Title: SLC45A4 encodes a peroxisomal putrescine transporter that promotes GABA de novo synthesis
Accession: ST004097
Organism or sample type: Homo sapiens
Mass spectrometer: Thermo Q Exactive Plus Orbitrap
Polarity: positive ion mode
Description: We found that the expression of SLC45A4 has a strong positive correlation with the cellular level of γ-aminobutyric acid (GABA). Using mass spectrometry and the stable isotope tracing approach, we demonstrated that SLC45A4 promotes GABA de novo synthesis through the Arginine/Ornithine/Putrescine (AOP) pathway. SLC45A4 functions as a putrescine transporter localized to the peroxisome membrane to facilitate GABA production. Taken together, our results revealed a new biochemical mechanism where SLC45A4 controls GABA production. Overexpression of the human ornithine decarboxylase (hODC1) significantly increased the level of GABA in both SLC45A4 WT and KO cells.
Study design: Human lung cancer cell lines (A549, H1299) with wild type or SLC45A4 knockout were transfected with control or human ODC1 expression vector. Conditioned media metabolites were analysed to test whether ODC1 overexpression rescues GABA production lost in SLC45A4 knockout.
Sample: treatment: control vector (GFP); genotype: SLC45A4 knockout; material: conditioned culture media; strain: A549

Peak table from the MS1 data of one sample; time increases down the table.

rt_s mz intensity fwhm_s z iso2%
414 218.034 6.5e4 15 - -
414 567.942 6.0e4 11 - -
414 185.021 5.9e4 39 - -
414 213.153 4.1e4 61 - -
414 392.288 4.0e4 10 - -
414 354.264 3.8e4 34 - -
415 157.974 1.2e5 43 - -
415 315.123 1.2e5 62 - -
415 576.910 1.2e5 11 - -
415 167.049 9.6e4 40 - -
415 199.039 8.6e4 36 - -
415 495.868 7.0e4 13 - -
415 589.961 6.6e4 9 - -
415 586.964 6.6e4 11 - -
415 556.885 6.1e4 12 - -
415 322.186 4.3e4 50 - -
415 573.911 1.4e5 12 - -
415 141.983 6.3e4 42 - -
415 158.013 6.2e4 36 - -
415 210.097 4.8e4 67 - -
415 141.102 4.2e4 69 - -
415 208.133 3.9e4 5 - -
415 350.327 3.9e4 5 - -
415 124.024 3.8e4 36 - -
415 288.290 1.6e5 541 - -
415 202.001 6.8e4 39 - -
415 392.265 5.2e4 20 - -
416 316.197 4.6e4 7 - -
416 168.077 4.5e4 11 - -
417 74.061 1.2e5 29 - -
417 115.062 8.7e4 43 - -
417 182.102 9.9e4 14 - -
417 650.396 5.4e4 2 - -
417 198.074 4.6e4 26 - -
417 188.092 4.2e4 32 - -
418 89.048 3.8e4 31 - -
418 245.113 9.6e4 8 - -
418 157.170 8.8e4 56 - -
418 197.090 7.9e4 42 - -
418 406.280 7.5e4 23 - -
418 210.019 4.8e4 5 - -
418 250.995 5.6e4 28 - -
418 208.133 3.9e4 2 - -
419 119.086 5.1e4 110 - -
419 291.972 3.9e4 8 - -
419 227.991 7.3e4 10 - -
419 128.071 4.6e4 55 - -
420 125.071 1.8e5 745 - -
420 155.964 5.1e4 11 - -
420 179.128 4.2e4 7 - -
421 149.060 1.8e5 140 - -
421 168.063 4.7e4 5 - -
421 155.076 3.8e4 26 - -
421 160.097 5.0e4 42 - -
422 264.144 3.8e4 6 - -
422 164.079 4.7e4 140 - -
422 164.029 9.3e4 20 - -
423 195.114 8.4e4 156 - -
423 117.030 5.1e4 207 - -
423 209.129 3.7e4 25 - -
424 130.061 1.1e5 41 - -
424 178.022 5.2e4 56 - -
425 99.045 4.1e4 31 - -
426 203.092 3.8e4 29 - -
426 269.016 1.3e5 35 - -
427 172.133 3.8e4 36 - -
427 113.035 4.3e4 45 - -
427 163.907 3.7e4 22 - -
428 234.170 1.0e5 49 - -
428 266.173 3.7e4 16 - -
429 347.094 1.3e5 7 - -
429 391.058 4.5e4 3 - -
429 180.049 5.6e4 43 - -
429 306.011 3.8e4 21 - -
430 369.076 6.2e4 7 - -
431 76.040 7.1e4 13 - -
431 415.278 3.7e4 12 - -
432 254.005 1.8e5 31 - -
433 226.034 4.4e4 30 - -
433 233.005 3.8e4 15 - -
434 123.085 4.4e4 29 - -
434 158.067 3.7e4 24 - -
436 232.023 5.7e4 32 - -
438 180.087 3.7e4 23 - -
439 360.150 2.1e5 8 1 -
439 242.079 1.8e5 130 - -
439 279.074 3.9e4 27 - -
440 225.052 1.4e5 120 - -
440 264.061 8.1e4 32 - -
442 249.050 1.3e5 36 - -
442 301.056 4.0e4 23 - -
444 247.034 8.8e4 32 - -
444 402.117 4.3e4 27 - -
445 205.143 3.9e4 36 - -
445 259.105 3.9e4 24 - -
446 222.170 3.9e4 44 - -
446 208.118 3.7e4 34 - -
447 104.071 1.9e5 12 - -
447 156.077 4.2e4 2 - -
447 330.958 5.7e4 20 - -
